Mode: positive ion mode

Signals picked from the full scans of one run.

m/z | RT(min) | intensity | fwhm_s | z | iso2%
560.515 | 16.90 | 3.1e1 | 5 | - | -
546.511 | 16.90 | 2.7e1 | 5 | - | -
665.683 | 16.90 | 2.5e1 | 7 | - | -
482.472 | 16.90 | 2.1e1 | 4 | - | -
577.419 | 16.90 | 1.9e1 | 4 | - | -
503.420 | 16.90 | 1.8e1 | 3 | - | -
499.390 | 16.90 | 1.7e1 | 6 | - | -
170.095 | 16.90 | 1.6e1 | 5 | - | -
567.557 | 16.90 | 3.7e1 | 5 | - | -
635.626 | 16.90 | 3.7e1 | 5 | - | -
511.497 | 16.90 | 2.3e1 | 10 | - | -
616.573 | 16.91 | 4.4e1 | 3 | - | -
656.603 | 16.91 | 3.1e1 | 7 | - | -
688.670 | 16.91 | 2.9e1 | 7 | 1 | -
552.547 | 16.92 | 6.2e1 | 3 | - | -
624.626 | 16.92 | 4.3e1 | 6 | - | -
593.579 | 16.92 | 3.9e1 | 4 | - | -
563.520 | 16.92 | 3.6e1 | 5 | - | -
595.599 | 16.92 | 3.4e1 | 7 | - | -
619.605 | 16.92 | 3.4e1 | 9 | - | -
702.701 | 16.92 | 2.4e1 | 7 | - | -
531.370 | 16.92 | 1.9e1 | 7 | - | -
691.685 | 16.92 | 1.7e1 | 6 | - | -
327.241 | 16.92 | 1.6e1 | 5 | - | -
564.550 | 16.93 | 6.4e1 | 7 | - | -
582.591 | 16.93 | 5.7e1 | 8 | - | -
636.634 | 16.93 | 5.1e1 | 6 | - | -
633.596 | 16.93 | 3.1e1 | 4 | - | -
598.521 | 16.93 | 2.9e1 | 6 | - | -
445.307 | 16.93 | 2.8e1 | 6 | - | -
694.720 | 16.93 | 1.9e1 | 3 | - | -
634.627 | 16.94 | 6.0e1 | 9 | - | -
602.560 | 16.94 | 4.4e1 | 3 | - | -
704.707 | 16.94 | 2.7e1 | 3 | - | -
569.582 | 16.94 | 2.5e1 | 8 | - | -
525.511 | 16.94 | 2.5e1 | 4 | - | -
519.461 | 16.94 | 2.3e1 | 5 | - | -
102.086 | 16.94 | 2.1e1 | 5 | - | -
669.600 | 16.94 | 1.8e1 | 5 | - | -
541.544 | 16.94 | 1.7e1 | 6 | - | -
530.453 | 16.94 | 1.4e1 | 4 | - | -
124.086 | 16.94 | 1.4e1 | 15 | - | -
579.563 | 16.95 | 3.4e1 | 6 | - | -
548.505 | 16.95 | 3.3e1 | 2 | - | -
577.544 | 16.95 | 3.1e1 | 6 | - | -
603.552 | 16.95 | 2.9e1 | 4 | - | -
590.556 | 16.95 | 5.7e1 | 5 | - | -
581.577 | 16.95 | 3.9e1 | 4 | - | -
575.530 | 16.95 | 3.3e1 | 8 | - | -
508.495 | 16.95 | 2.3e1 | 5 | - | -
527.524 | 16.95 | 1.5e1 | 4 | - | -
547.498 | 16.96 | 3.1e1 | 10 | - | -
217.103 | 16.96 | 2.6e1 | 2 | - | -
716.702 | 16.96 | 2.1e1 | 5 | - | -
498.510 | 16.96 | 1.8e1 | 7 | - | -
637.628 | 16.97 | 3.4e1 | 6 | - | -
487.358 | 16.97 | 3.1e1 | 2 | - | -
672.619 | 16.98 | 3.1e1 | 3 | - | -
534.510 | 16.98 | 3.0e1 | 4 | - | -
496.481 | 16.98 | 2.5e1 | 5 | - | -
514.524 | 16.98 | 1.6e1 | 4 | - | -
312.188 | 16.99 | 3.0e1 | 3 | - | -
513.401 | 17.00 | 2.2e1 | 5 | - | -
175.148 | 17.01 | 5.0e1 | 4 | - | -
340.028 | 17.01 | 4.5e1 | 2 | - | -
660.633 | 17.01 | 4.3e1 | 4 | - | -
209.156 | 17.01 | 3.9e1 | 4 | - | -
339.797 | 17.01 | 2.4e1 | 4 | - | -
294.174 | 17.01 | 2.0e1 | 5 | - | -
193.155 | 17.01 | 6.2e1 | 4 | - | -
685.448 | 17.01 | 4.6e1 | 8 | - | -
680.682 | 17.01 | 3.4e1 | 4 | - | -
340.785 | 17.01 | 2.8e1 | 5 | - | -
336.325 | 17.01 | 2.6e1 | 6 | - | -
459.331 | 17.01 | 2.3e1 | 7 | - | -
541.436 | 17.01 | 1.5e1 | 4 | - | -
392.309 | 17.02 | 6.1e1 | 4 | - | -
193.160 | 17.02 | 6.0e1 | 3 | - | -
376.320 | 17.02 | 5.4e1 | 3 | 1 | -
211.170 | 17.02 | 5.1e1 | 5 | - | -
249.167 | 17.02 | 3.6e1 | 4 | - | -
561.503 | 17.02 | 3.1e1 | 4 | - | -
173.133 | 17.02 | 2.3e1 | 3 | - | -
208.168 | 17.02 | 2.0e1 | 3 | - | -
595.477 | 17.02 | 1.6e1 | 5 | - | -
499.402 | 17.02 | 1.4e1 | 6 | - | -
636.645 | 17.03 | 6.0e1 | 6 | - | -
607.600 | 17.03 | 4.1e1 | 6 | - | -
574.536 | 17.03 | 3.3e1 | 5 | - | -
599.514 | 17.03 | 2.6e1 | 4 | - | -
714.665 | 17.03 | 1.7e1 | 3 | - | -
550.537 | 17.04 | 5.8e1 | 12 | - | -
630.592 | 17.04 | 4.7e1 | 3 | - | -
631.585 | 17.05 | 3.6e1 | 6 | - | -
492.440 | 17.05 | 2.6e1 | 3 | - | -
103.960 | 17.05 | 2.3e1 | 5 | - | -
602.551 | 17.06 | 5.6e1 | 8 | - | -
658.627 | 17.06 | 5.2e1 | 4 | 1 | -
619.591 | 17.06 | 3.8e1 | 6 | - | -
523.483 | 17.06 | 3.8e1 | 4 | - | -
507.462 | 17.06 | 3.0e1 | 3 | - | -
637.642 | 17.06 | 3.0e1 | 10 | - | -
129.988 | 17.06 | 2.3e1 | 5 | - | -
623.501 | 17.06 | 2.2e1 | 4 | - | -
644.600 | 17.06 | 5.4e1 | 15 | - | -
591.560 | 17.06 | 4.6e1 | 5 | - | -
579.566 | 17.06 | 4.1e1 | 5 | - | -
443.333 | 17.06 | 3.9e1 | 4 | - | -
556.571 | 17.06 | 2.6e1 | 5 | - | -
413.267 | 17.07 | 5.8e1 | 7 | - | -
624.638 | 17.07 | 4.9e1 | 8 | - | -
603.558 | 17.07 | 4.2e1 | 5 | - | -
551.532 | 17.07 | 3.9e1 | 6 | - | -
553.539 | 17.07 | 3.6e1 | 4 | - | -
597.620 | 17.07 | 3.3e1 | 9 | - | -
716.691 | 17.07 | 2.7e1 | 5 | - | -
689.655 | 17.07 | 2.6e1 | 5 | - | -
538.528 | 17.08 | 6.8e1 | 21 | - | -
536.508 | 17.08 | 5.4e1 | 10 | - | -
522.498 | 17.08 | 4.5e1 | 9 | - | -
546.494 | 17.08 | 4.4e1 | 19 | - | -
535.498 | 17.08 | 4.0e1 | 6 | - | -
718.719 | 17.08 | 3.2e1 | 8 | - | -
657.583 | 17.08 | 2.6e1 | 4 | - | -
519.464 | 17.08 | 2.4e1 | 4 | - | -
721.747 | 17.08 | 1.5e1 | 5 | - | -
563.516 | 17.09 | 4.9e1 | 9 | - | -
146.983 | 17.09 | 4.9e1 | 13 | - | -
385.299 | 17.09 | 4.4e1 | 4 | - | -
645.609 | 17.09 | 3.4e1 | 7 | - | -
615.552 | 17.09 | 3.3e1 | 3 | - | -
525.502 | 17.09 | 3.1e1 | 5 | - | -
730.717 | 17.09 | 2.4e1 | 5 | - | -
646.627 | 17.10 | 6.3e1 | 4 | - | -
676.665 | 17.10 | 6.2e1 | 16 | - | -
680.693 | 17.10 | 4.5e1 | 4 | - | -
684.625 | 17.10 | 3.8e1 | 4 | - | -
601.529 | 17.10 | 3.2e1 | 8 | - | -
631.593 | 17.10 | 3.1e1 | 5 | - | -
530.452 | 17.10 | 2.5e1 | 5 | - | -
465.413 | 17.10 | 1.6e1 | 4 | - | -
414.273 | 17.10 | 1.5e1 | 11 | - | -
590.554 | 17.11 | 6.7e1 | 12 | - | -
534.498 | 17.11 | 5.0e1 | 13 | - | -
690.679 | 17.11 | 4.5e1 | 9 | - | -
617.573 | 17.11 | 4.2e1 | 4 | - | -
628.581 | 17.11 | 4.1e1 | 11 | - | -
525.517 | 17.11 | 3.4e1 | 9 | - | -
673.640 | 17.11 | 2.9e1 | 15 | - | -
421.331 | 17.11 | 2.2e1 | 4 | - | -
454.357 | 17.11 | 1.5e1 | 4 | - | -
638.651 | 17.12 | 5.1e1 | 5 | - | -
445.310 | 17.12 | 3.7e1 | 9 | - | -
577.549 | 17.12 | 3.7e1 | 8 | - | -
521.484 | 17.12 | 2.9e1 | 4 | - | -
531.372 | 17.12 | 2.3e1 | 5 | - | -
555.454 | 17.12 | 1.8e1 | 6 | - | -
470.458 | 17.12 | 1.7e1 | 3 | - | -
493.438 | 17.12 | 1.5e1 | 6 | - | -
630.591 | 17.12 | 4.9e1 | 5 | - | -
573.505 | 17.12 | 4.0e1 | 5 | - | -
490.445 | 17.12 | 1.3e1 | 6 | - | -
660.643 | 17.13 | 5.7e1 | 3 | - | -
623.621 | 17.13 | 4.9e1 | 7 | - | -
612.572 | 17.13 | 4.1e1 | 5 | - | -
385.292 | 17.13 | 3.9e1 | 10 | - | -
487.362 | 17.13 | 3.9e1 | 3 | - | -
611.616 | 17.13 | 3.8e1 | 6 | - | -
547.481 | 17.13 | 3.6e1 | 5 | - | -
670.622 | 17.13 | 3.4e1 | 7 | - | -
494.464 | 17.13 | 3.0e1 | 7 | - | -
273.165 | 17.13 | 2.4e1 | 7 | - | -
528.547 | 17.13 | 2.1e1 | 5 | - | -
693.704 | 17.13 | 2.0e1 | 8 | - | -
466.421 | 17.13 | 1.9e1 | 9 | - | -
659.517 | 17.13 | 1.6e1 | 6 | - | -
419.315 | 17.14 | 4.6e1 | 2 | - | -
508.491 | 17.14 | 4.1e1 | 4 | - | -
549.508 | 17.14 | 3.6e1 | 9 | - | -
513.403 | 17.14 | 1.5e1 | 6 | - | -
646.625 | 17.15 | 6.5e1 | 10 | - | -
660.630 | 17.15 | 6.0e1 | 6 | - | -
597.607 | 17.15 | 3.5e1 | 3 | - | -
558.484 | 17.15 | 3.1e1 | 5 | - | -
556.584 | 17.15 | 2.7e1 | 6 | - | -
103.958 | 17.15 | 2.5e1 | 16 | - | -
544.473 | 17.16 | 2.4e1 | 3 | - | -
621.409 | 17.16 | 1.6e1 | 5 | - | -
579.559 | 17.17 | 4.8e1 | 5 | - | -
587.532 | 17.17 | 3.5e1 | 5 | - | -
661.642 | 17.17 | 3.3e1 | 3 | - | -
584.599 | 17.17 | 2.5e1 | 4 | - | -
625.658 | 17.17 | 2.5e1 | 4 | - | -
526.431 | 17.17 | 2.3e1 | 4 | - | -
511.494 | 17.17 | 2.2e1 | 5 | - | -
527.540 | 17.17 | 1.9e1 | 9 | - | -
524.515 | 17.17 | 5.9e1 | 28 | - | -
399.307 | 17.17 | 5.5e1 | 3 | - | -
581.577 | 17.17 | 4.8e1 | 14 | - | -
637.633 | 17.17 | 4.5e1 | 6 | - | -
